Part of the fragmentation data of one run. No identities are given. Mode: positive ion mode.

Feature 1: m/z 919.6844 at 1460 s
[919.6844, 999]

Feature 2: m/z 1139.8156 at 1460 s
[1139.8164, 999]
[945.6120, 5]
[931.5961, 7]
[929.5824, 8]
[861.5818, 6]
[860.5788, 20]
[859.5749, 47]
[858.5629, 17]
[857.5593, 38]
[815.5455, 6]
[577.3209, 5]

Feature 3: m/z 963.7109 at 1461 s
[963.7119, 999]
[683.4729, 6]

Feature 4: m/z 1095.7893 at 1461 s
[1095.7896, 999]
[887.5691, 9]
[885.5555, 8]
[816.5525, 19]
[815.5485, 35]
[814.5363, 15]
[813.5336, 34]
[533.2939, 6]

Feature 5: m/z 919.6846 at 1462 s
[919.6853, 999]

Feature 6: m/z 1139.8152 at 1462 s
[1139.8165, 999]
[1137.8667, 6]
[931.5971, 6]
[929.5820, 8]
[861.5818, 6]
[860.5766, 18]
[859.5748, 40]
[858.5645, 19]
[857.5609, 41]
[577.3214, 6]

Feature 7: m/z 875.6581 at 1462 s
[875.6584, 999]
[226.9524, 8]

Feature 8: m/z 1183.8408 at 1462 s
[1183.8417, 999]
[1181.8969, 5]
[1051.7675, 5]
[987.6210, 5]
[975.6248, 5]
[973.6043, 6]
[905.6064, 7]
[904.6057, 25]
[903.5999, 55]
[902.5880, 25]
[901.5865, 46]
[621.3475, 6]

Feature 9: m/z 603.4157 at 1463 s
[603.4162, 999]
[309.2792, 9]

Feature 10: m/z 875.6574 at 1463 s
[875.6579, 999]
[226.9524, 7]

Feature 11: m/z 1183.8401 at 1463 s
[1183.8414, 999]
[1181.8876, 6]
[973.6033, 6]
[905.6073, 8]
[904.6055, 26]
[903.6003, 53]
[902.5895, 27]
[901.5849, 49]
[621.3456, 7]

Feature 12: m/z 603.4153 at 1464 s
[603.4159, 999]
[309.2797, 7]
[307.2653, 5]
[265.9630, 6]

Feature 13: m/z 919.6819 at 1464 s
[919.6849, 999]

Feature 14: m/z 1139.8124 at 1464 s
[1139.8157, 999]
[1137.8605, 6]
[1137.8082, 6]
[1041.7057, 5]
[945.6114, 6]
[931.5916, 8]
[929.5787, 10]
[861.5814, 8]
[860.5773, 28]
[859.5745, 58]
[858.5626, 31]
[857.5590, 52]
[577.3179, 7]

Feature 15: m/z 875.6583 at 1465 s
[875.6583, 999]
[226.9525, 6]

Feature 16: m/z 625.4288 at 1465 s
[625.4285, 999]
[309.2784, 10]
[307.2651, 7]

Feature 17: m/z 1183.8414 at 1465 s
[1183.8427, 999]
[973.6099, 6]
[905.6102, 6]
[904.6063, 24]
[903.6024, 50]
[902.5911, 23]
[901.5865, 42]
[621.3463, 6]

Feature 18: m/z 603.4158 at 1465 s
[603.4157, 999]
[309.2801, 7]

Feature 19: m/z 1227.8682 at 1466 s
[1227.8676, 999]
[1225.9183, 6]
[1225.8497, 6]
[1158.8311, 7]
[1157.8280, 8]
[949.6279, 6]
[948.6318, 20]
[947.6285, 45]
[946.6149, 18]
[945.6134, 36]

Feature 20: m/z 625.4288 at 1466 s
[625.4288, 999]
[309.2798, 15]
[307.2641, 11]

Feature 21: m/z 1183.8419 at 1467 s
[1183.8424, 999]
[1181.8929, 6]
[975.6223, 6]
[973.6097, 7]
[905.6061, 6]
[904.6052, 26]
[903.6010, 51]
[902.5889, 27]
[901.5857, 45]
[857.5586, 5]
[621.3453, 6]

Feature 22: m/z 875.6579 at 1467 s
[875.6579, 999]
[226.9521, 10]

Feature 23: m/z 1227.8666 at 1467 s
[1227.8680, 999]
[1225.9165, 8]
[949.6338, 7]
[948.6309, 24]
[947.6261, 46]
[946.6146, 24]
[945.6120, 42]

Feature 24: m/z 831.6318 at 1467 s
[831.6321, 999]
[626.4327, 13]
[625.9293, 21]
[625.4260, 19]
[226.9519, 39]
[90.9770, 12]

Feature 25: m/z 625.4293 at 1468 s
[625.4295, 999]
[309.2799, 19]
[307.2643, 12]

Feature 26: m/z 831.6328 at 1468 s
[831.6332, 999]
[626.4339, 10]
[625.9319, 19]
[625.4289, 20]
[362.9270, 6]
[226.9526, 27]
[90.9770, 13]

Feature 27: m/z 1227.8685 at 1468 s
[1227.8674, 999]
[1225.9143, 7]
[1019.6467, 6]
[949.6331, 8]
[948.6305, 22]
[947.6251, 46]
[946.6154, 20]
[945.6108, 42]

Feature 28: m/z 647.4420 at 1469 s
[647.4416, 999]
[612.9251, 8]
[612.4233, 15]
[577.4807, 6]
[310.2824, 8]
[309.2795, 22]
[307.2632, 20]

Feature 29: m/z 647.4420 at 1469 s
[647.4417, 999]
[612.9210, 6]
[612.4207, 6]
[310.2824, 9]
[309.2794, 28]
[308.2671, 6]
[307.2641, 20]

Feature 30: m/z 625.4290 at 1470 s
[625.4283, 999]
[309.2795, 13]
[307.2634, 9]

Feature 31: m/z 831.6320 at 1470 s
[831.6313, 999]
[626.4327, 6]
[625.9304, 13]
[625.4285, 12]
[362.9264, 6]
[226.9513, 30]
[90.9763, 6]

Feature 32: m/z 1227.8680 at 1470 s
[1227.8673, 999]
[1225.9192, 7]
[949.6319, 7]
[948.6285, 24]
[947.6259, 40]
[946.6119, 18]
[945.6104, 36]

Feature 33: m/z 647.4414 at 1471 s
[647.4417, 999]
[310.2831, 13]
[309.2797, 39]
[308.2671, 9]
[307.2643, 29]
[81.0701, 6]

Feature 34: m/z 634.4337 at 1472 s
[634.4345, 999]
[632.4489, 11]
[603.9177, 9]
[603.4158, 14]
[362.9279, 7]
[309.2792, 15]
[307.2636, 23]
[283.2640, 20]
[226.9517, 20]
[90.9767, 8]

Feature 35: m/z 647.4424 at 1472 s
[647.4421, 999]
[310.2828, 10]
[309.2794, 40]
[308.2674, 7]
[307.2642, 28]
[81.0700, 5]

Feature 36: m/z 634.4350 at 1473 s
[634.4340, 999]
[632.4461, 15]
[603.4166, 13]
[362.9273, 6]
[309.2792, 22]
[307.2634, 21]
[284.2677, 8]
[283.2632, 18]
[226.9522, 24]
[95.0855, 9]
[90.9765, 11]
[81.0698, 7]

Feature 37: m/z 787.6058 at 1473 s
[787.6063, 999]
[756.5013, 10]
[648.9451, 10]
[647.9440, 21]
[647.4414, 27]

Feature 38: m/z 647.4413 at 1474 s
[647.4422, 999]
[310.2832, 11]
[309.2799, 43]
[308.2681, 7]
[307.2646, 30]
[81.0701, 6]

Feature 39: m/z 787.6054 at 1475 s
[787.6056, 999]
[669.4593, 10]
[648.9460, 11]
[647.9449, 10]
[647.4406, 17]

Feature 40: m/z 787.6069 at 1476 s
[787.6050, 999]
[669.9569, 19]
[669.4530, 33]
[647.4420, 15]

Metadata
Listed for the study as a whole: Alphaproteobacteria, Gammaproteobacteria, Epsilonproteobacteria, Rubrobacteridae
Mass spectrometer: maXis
Preparation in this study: Cultures (100 mL, mostly ASW/HD 1:10) grown 3-5 days; biomass extracted with acetone, reconstituted in acetonitrile; UPLC C18 column, positive ESI, Bruker maXis HD QToF, data-dependent MS/MS.
Study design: Sixty difficult-to-grow marine and terrestrial bacterial strains from four phyla were cultivated and their intracellular metabolomes profiled by LC-MS/MS. The aim was to compare metabolic potential across strains and phyla and pre-select promising producers of novel natural products. The design has one extract per strain and no treatment groups.
Method: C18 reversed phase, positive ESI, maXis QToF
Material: bacterial cells
Extract: acetone extract of biomass
Title: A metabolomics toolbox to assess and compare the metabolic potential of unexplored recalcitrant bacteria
